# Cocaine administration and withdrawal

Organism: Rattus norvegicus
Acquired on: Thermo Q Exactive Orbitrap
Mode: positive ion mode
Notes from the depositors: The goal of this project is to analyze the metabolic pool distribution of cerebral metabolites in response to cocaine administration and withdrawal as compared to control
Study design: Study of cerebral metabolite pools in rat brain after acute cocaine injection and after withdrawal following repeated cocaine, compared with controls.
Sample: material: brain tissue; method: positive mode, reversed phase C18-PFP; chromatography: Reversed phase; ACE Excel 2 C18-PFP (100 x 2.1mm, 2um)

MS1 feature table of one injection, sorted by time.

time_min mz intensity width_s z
2.04 749.4 7.1e4 2 -
2.04 380.2 7.0e4 3 1
2.04 474.9 5.5e4 2 -
2.04 203.1 5.3e4 3 -
2.04 767.9 5.0e4 1 1
2.04 447.1 4.9e4 3 -
2.04 449.4 4.1e4 2 -
2.05 180.2 1.2e5 11 -
2.05 578.4 7.4e4 2 1
2.05 428.0 5.7e4 2 -
2.05 590.2 4.7e4 2 -
2.05 201.1 4.1e4 5 -
2.05 578.2 1.3e5 3 1
2.05 257.1 9.0e4 2 -
2.05 579.0 5.7e4 3 1
2.05 364.1 5.3e4 3 1
2.05 409.7 4.7e4 3 1
2.05 363.6 4.0e4 3 -
2.06 212.1 9.6e4 2 -
2.06 229.1 8.2e4 2 1
2.06 545.9 5.9e4 2 1
2.06 213.1 4.8e4 2 -
2.06 233.2 4.6e4 2 -
2.06 211.1 4.0e4 4 -
2.06 264.0 3.9e4 3 -
2.06 231.1 3.8e4 2 -
2.06 544.9 3.5e4 2 -
2.07 210.1 8.5e4 3 -
2.07 232.2 8.5e4 2 -
2.07 666.0 8.5e4 2 1
2.07 351.3 4.4e4 2 -
2.07 315.2 3.9e4 2 -
2.07 598.0 1.1e5 2 1
2.07 625.9 5.0e4 2 -
2.07 293.2 3.6e4 2 -
2.08 551.0 7.5e4 2 1
2.08 261.2 5.4e4 4 -
2.09 457.8 6.2e4 1 -
2.09 261.1 4.8e4 2 -
2.10 657.5 9.4e4 2 1
2.10 329.4 5.2e4 2 -
2.10 590.9 3.8e4 2 -
2.10 368.1 1.0e5 2 1
2.10 238.2 3.6e4 2 -
2.11 555.3 1.1e5 2 1
2.11 645.7 1.1e5 2 -
2.11 416.8 7.5e4 2 -
2.11 509.8 5.9e4 2 1
2.11 484.9 3.3e4 4 -
2.12 403.1 1.5e5 2 1
2.12 374.9 6.0e4 2 -
2.12 743.8 3.4e4 2 1
2.12 473.2 3.2e4 2 -
2.13 357.9 1.3e5 2 1
2.13 295.1 5.0e4 2 -
2.13 519.8 4.9e4 4 -
2.13 417.4 3.8e4 4 -
2.13 937.6 3.5e4 2 -
2.13 357.2 3.2e4 3 -
2.13 96.1 1.2e5 8 -
2.13 393.2 4.5e4 2 1
2.13 129.2 3.6e4 5 -
2.13 239.2 3.3e4 9 -
2.15 258.8 4.9e4 3 -
2.16 360.2 4.0e4 2 -
2.16 264.1 3.2e4 4 -
2.16 277.1 3.4e4 2 -
2.16 187.1 3.3e4 20 -
2.17 256.1 1.1e5 6 1
2.17 253.2 1.2e5 2 1
2.17 588.2 6.7e4 1 -
2.17 441.5 6.3e4 2 -
2.17 280.2 5.1e4 3 -
2.17 452.0 4.0e4 2 -
2.18 95.7 7.2e4 6 -
2.18 216.3 3.7e4 4 -
2.18 483.6 3.6e4 3 -
2.19 323.2 3.6e4 3 -
2.19 95.3 3.3e4 6 -
2.19 570.3 3.3e4 5 -
2.19 404.9 1.2e5 1 1
2.19 192.2 1.2e5 2 -
2.19 300.2 8.2e4 2 -
2.19 193.2 8.1e4 1 -
2.19 435.9 4.7e4 2 -
2.21 819.3 8.3e4 1 -
2.21 662.0 3.3e4 2 -
2.21 817.7 1.3e5 2 -
2.21 281.1 8.6e4 2 1
2.21 430.8 6.8e4 3 -
2.21 335.8 4.6e4 3 -
2.21 870.8 3.7e4 1 1
2.21 735.3 3.7e4 2 1
2.22 348.9 1.5e5 2 1
2.22 808.0 5.3e4 2 1
2.22 432.2 5.2e4 1 -
2.22 321.5 4.1e4 1 -
2.22 265.2 3.2e4 5 -
2.22 354.1 1.4e5 3 -
2.22 490.8 3.3e4 2 -
2.23 298.2 4.3e4 2 -
2.24 259.3 6.7e4 3 -
2.24 526.1 6.0e4 2 -
2.24 164.1 5.2e4 7 -
2.24 359.4 4.8e4 3 -
2.24 342.7 3.8e4 2 -
2.24 457.3 3.6e4 2 -
2.25 96.2 1.4e5 5 -
2.25 456.5 8.0e4 2 1
2.26 646.0 1.2e5 2 1
2.26 510.6 4.2e4 3 1
2.27 295.1 7.1e4 2 1
2.27 494.8 6.3e4 2 1
2.27 579.4 3.7e4 2 1
2.27 580.2 3.7e4 4 -
2.28 552.0 6.6e4 2 -
2.28 368.9 5.5e4 3 -
2.28 466.3 4.6e4 2 -
2.28 621.1 3.5e4 2 1
2.28 337.1 3.4e4 5 -
2.28 229.2 4.6e4 2 -
2.28 663.1 3.4e4 2 1
2.29 612.1 1.4e5 4 -
2.29 324.2 5.1e4 2 -
2.30 221.3 1.4e5 7 -
2.30 482.1 6.7e4 4 -
2.30 764.4 5.0e4 2 -
2.30 117.3 4.1e4 33 -
2.30 402.3 3.4e4 2 -
2.31 448.3 4.3e4 2 -
2.31 481.7 4.3e4 3 -
2.32 292.5 3.3e4 2 -
2.32 300.2 6.2e4 3 -
2.32 222.2 4.8e4 10 -
2.33 281.2 5.5e4 3 -
2.34 206.1 6.2e4 2 -
2.34 226.0 8.6e4 2 -
2.34 476.7 8.6e4 2 -
2.34 274.0 7.9e4 2 -
2.34 194.2 7.3e4 3 -
2.34 357.0 3.8e4 3 -
2.34 760.9 3.5e4 2 -
2.34 761.6 3.3e4 3 1
2.35 95.9 1.0e5 4 -
2.35 306.3 9.0e4 2 -
2.35 460.3 3.4e4 2 -
2.36 176.1 5.7e4 2 -
2.36 577.9 5.2e4 2 1
2.36 136.2 3.5e4 19 -
2.36 297.2 3.4e4 3 -
2.36 593.0 1.4e5 3 1
2.36 295.2 8.3e4 2 -
2.36 445.1 8.2e4 2 -
2.36 574.2 7.3e4 2 -
2.36 249.2 6.6e4 9 -
2.36 137.2 4.3e4 5 -
2.36 172.1 4.0e4 3 -
2.37 592.8 9.4e4 4 1
2.37 469.2 6.0e4 2 -
2.37 91.2 4.8e4 47 -
2.37 155.1 3.3e4 20 -
2.38 216.1 5.9e4 11 -
2.38 162.1 5.5e4 19 -
2.38 397.9 4.1e4 2 -
2.38 231.2 3.7e4 2 -
2.38 173.1 3.4e4 19 -
2.38 144.3 6.5e4 3 -
2.38 610.1 3.6e4 2 -
2.39 199.1 8.7e4 11 -
2.39 241.2 5.2e4 5 -
2.39 395.4 4.4e4 3 -
2.39 105.1 3.7e4 28 -
2.39 303.3 3.6e4 2 -
2.40 553.0 5.1e4 1 -
2.40 248.1 3.9e4 3 -
2.40 292.2 3.8e4 2 -
2.40 631.1 3.5e4 6 1
2.41 95.6 8.2e4 6 -
2.41 267.2 3.4e4 3 -
2.42 344.8 7.5e4 2 1
2.42 686.2 3.6e4 2 -
2.42 526.8 9.0e4 3 -
2.42 87.2 5.5e4 18 -
2.42 627.5 4.4e4 4 -
2.42 471.1 3.2e4 2 -
2.43 395.5 8.6e4 2 -
2.43 262.2 7.6e4 3 -
2.44 206.1 1.5e5 2 -
2.44 413.1 1.0e5 2 1
2.44 375.2 5.8e4 2 -
2.44 305.2 4.0e4 3 -
2.44 616.6 1.1e5 2 1
2.44 976.6 5.4e4 1 -
2.44 610.6 4.9e4 2 -
2.44 527.3 4.6e4 2 -
2.44 512.2 4.4e4 2 -
2.44 259.2 4.2e4 4 -
2.44 283.2 4.1e4 2 -
2.44 924.3 3.7e4 2 -
2.45 160.2 1.2e5 2 -
2.45 207.2 9.0e4 4 -
2.45 813.8 7.6e4 2 -
2.45 813.4 7.0e4 3 -
2.45 697.3 4.9e4 3 -
2.45 693.9 4.2e4 2 -
2.45 177.0 4.0e4 4 -
2.45 161.2 3.8e4 19 -
2.46 595.9 1.5e5 2 -
2.46 314.2 1.1e5 2 1
2.46 518.6 6.9e4 3 -
2.46 813.0 6.2e4 2 -
2.46 565.0 4.5e4 2 -
2.46 502.9 4.4e4 3 -
2.46 651.1 4.1e4 5 -
2.46 794.4 1.1e5 2 1
2.46 477.2 9.1e4 2 -
2.46 643.0 6.7e4 3 1
2.46 483.0 3.5e4 5 -
2.46 843.1 3.2e4 2 -
2.47 482.5 6.2e4 2 -
2.47 354.1 5.1e4 2 1
2.47 427.1 4.7e4 2 -
2.47 213.0 3.2e4 5 -
2.48 494.8 8.5e4 2 -
2.48 218.1 4.1e4 6 -
2.48 426.1 3.9e4 2 -
2.48 571.4 1.4e5 2 -
2.48 659.4 6.9e4 2 -
2.48 457.4 6.3e4 2 -
2.48 228.2 4.5e4 19 -
2.48 741.5 3.5e4 2 -
2.49 660.0 6.3e4 2 -
2.49 307.1 4.1e4 3 -
2.49 761.2 3.6e4 2 -
2.49 460.2 3.4e4 2 -
2.50 458.2 5.2e4 2 1
2.51 487.2 5.4e4 2 -
2.52 179.1 4.4e4 2 -
2.52 486.3 4.5e4 4 -
2.53 537.2 4.7e4 7 1
2.53 295.3 4.4e4 4 -
2.53 402.4 4.3e4 5 -
2.53 230.1 3.9e4 4 -
2.53 805.6 3.9e4 2 -
2.53 284.4 3.5e4 2 -
2.53 525.1 3.4e4 3 -
2.53 300.1 8.1e4 3 -
2.53 414.1 7.8e4 2 -
2.53 552.8 6.9e4 3 -
2.53 192.2 5.2e4 2 -
2.53 286.0 4.0e4 2 -
2.53 436.9 3.5e4 2 -
2.53 285.1 3.4e4 5 -
2.53 556.6 3.2e4 2 -
2.54 598.8 1.3e5 4 1
2.54 358.0 1.0e5 2 -
2.54 448.0 1.0e5 2 -
2.54 390.2 8.0e4 3 -
2.54 365.4 7.4e4 2 -
2.54 609.6 7.2e4 2 1
2.54 339.0 7.1e4 3 -
2.54 558.8 6.8e4 2 1
2.54 446.9 6.7e4 3 -
2.54 364.6 6.7e4 2 -
2.54 258.0 6.1e4 2 -
2.54 299.3 5.8e4 2 -
2.54 152.2 5.5e4 7 -
2.54 448.8 5.4e4 2 -
2.54 362.2 4.9e4 3 -
2.54 445.9 4.9e4 3 -
2.54 449.9 4.7e4 2 -
2.54 557.7 4.6e4 6 -
2.54 797.6 4.0e4 2 -
2.54 381.1 4.0e4 3 -
2.54 277.3 3.7e4 3 -
2.54 442.5 3.7e4 2 -
2.54 439.6 3.5e4 4 -
2.54 452.0 3.5e4 2 -
2.54 451.1 3.3e4 2 -
2.54 660.6 3.3e4 4 -
2.55 335.8 1.4e5 2 -
2.55 151.2 1.4e5 7 -
2.55 574.9 1.3e5 1 1
2.55 597.3 1.0e5 4 -
2.55 658.4 9.7e4 2 -
2.55 572.1 8.3e4 3 -
2.55 455.6 7.4e4 3 1
2.55 582.9 6.2e4 2 -
2.55 354.9 6.1e4 1 -
2.55 545.0 5.9e4 2 -
2.55 582.0 5.6e4 2 -
2.55 579.2 5.3e4 3 -
2.55 363.4 5.1e4 3 -
2.55 580.0 4.7e4 3 -
2.55 586.9 4.5e4 3 -
2.55 612.7 3.7e4 2 -
2.55 403.3 3.7e4 3 -
2.55 539.0 3.6e4 2 -
2.55 397.3 3.5e4 3 -
2.55 727.8 3.5e4 4 -
2.56 573.0 1.3e5 2 -
2.56 774.6 1.2e5 2 1
2.56 577.1 1.2e5 3 -
2.56 385.5 1.1e5 3 -
2.56 302.0 7.8e4 3 -
2.56 516.9 7.1e4 2 -
2.56 601.6 5.9e4 2 -
2.56 544.0 5.7e4 3 -
2.56 595.7 5.3e4 2 -
2.56 560.8 5.0e4 2 -
2.56 693.0 4.8e4 1 -
2.56 571.8 4.7e4 3 -
2.56 564.8 4.6e4 3 -
2.56 647.6 4.5e4 3 -
2.56 726.9 4.4e4 3 -
2.56 671.2 3.5e4 3 -
2.56 562.0 3.2e4 6 -
2.56 589.9 1.3e5 2 -
2.56 367.3 1.1e5 3 -
2.56 444.0 1.1e5 4 -
2.56 110.2 1.0e5 2 -
2.56 373.3 9.5e4 3 -
2.56 596.3 9.5e4 3 -
2.56 316.0 9.2e4 3 1
2.56 444.9 9.1e4 3 -
2.56 591.0 8.9e4 3 -
2.56 657.7 7.9e4 2 -
2.56 483.3 6.6e4 3 -
2.56 724.7 5.3e4 2 1
2.56 803.7 5.2e4 3 -
2.56 656.9 4.8e4 2 -
2.56 626.2 4.5e4 4 -
2.56 627.8 4.3e4 3 1
2.56 245.1 3.9e4 3 -
2.56 423.2 3.8e4 4 -
2.56 592.9 3.7e4 4 -
2.56 603.0 3.7e4 4 -
2.56 319.2 3.6e4 4 -
2.56 398.6 3.4e4 4 -
2.56 613.3 3.2e4 3 -
2.57 606.1 1.5e5 2 -
2.57 592.2 7.9e4 3 -
2.57 634.3 5.7e4 2 -
2.57 605.4 5.4e4 4 -
2.57 606.8 5.4e4 3 -
2.57 627.1 4.7e4 2 -
2.57 538.1 4.2e4 5 -
2.57 623.4 4.1e4 3 -
2.57 667.1 4.1e4 3 -
2.57 611.1 3.8e4 9 -
2.57 393.2 3.7e4 4 -
2.57 638.4 3.6e4 2 -
2.57 675.1 3.3e4 4 -
2.58 512.5 1.1e5 2 -
2.58 768.3 9.2e4 2 -
2.58 817.6 6.9e4 2 1
2.58 501.4 3.8e4 4 -
2.58 616.5 3.5e4 3 -
2.58 217.1 1.2e5 2 -
2.58 545.9 6.9e4 2 1
2.58 341.4 6.7e4 2 1
2.58 584.1 6.1e4 4 1
2.58 767.8 4.6e4 3 1
2.58 566.2 4.2e4 8 -
2.58 315.5 3.9e4 4 -
2.58 394.4 3.5e4 2 -
2.58 563.8 3.5e4 5 -
2.59 291.3 3.8e4 2 -
2.59 305.2 3.7e4 3 -
2.59 318.2 3.4e4 5 -
2.59 216.3 3.3e4 5 -
2.60 399.1 1.5e5 3 -
2.60 481.0 1.1e5 2 -
2.60 524.1 7.4e4 4 -
2.60 707.5 5.4e4 2 -
2.60 194.1 1.5e5 3 -
2.60 481.3 9.9e4 4 -
2.60 195.1 8.4e4 4 -
2.60 720.6 7.0e4 2 1
2.60 209.1 3.9e4 8 -
2.60 796.9 3.6e4 4 -
2.61 432.5 1.1e5 2 1
2.61 711.7 1.1e5 3 -
2.61 710.7 9.8e4 2 -
2.61 648.1 7.8e4 3 -
2.61 948.0 7.1e4 2 1
2.61 947.1 4.9e4 3 -
2.61 242.4 4.6e4 2 -
2.61 161.2 3.6e4 8 -
2.61 158.2 3.3e4 3 -
2.62 607.5 5.2e4 3 -
2.62 755.4 1.4e5 3 -
2.62 415.1 9.2e4 3 -
2.62 401.0 8.6e4 3 -
2.62 413.9 5.6e4 3 -
2.62 754.7 4.8e4 2 -
2.62 955.9 4.6e4 2 -
2.62 509.9 4.1e4 3 1
2.63 400.0 1.2e5 3 -
2.63 717.3 9.8e4 2 1
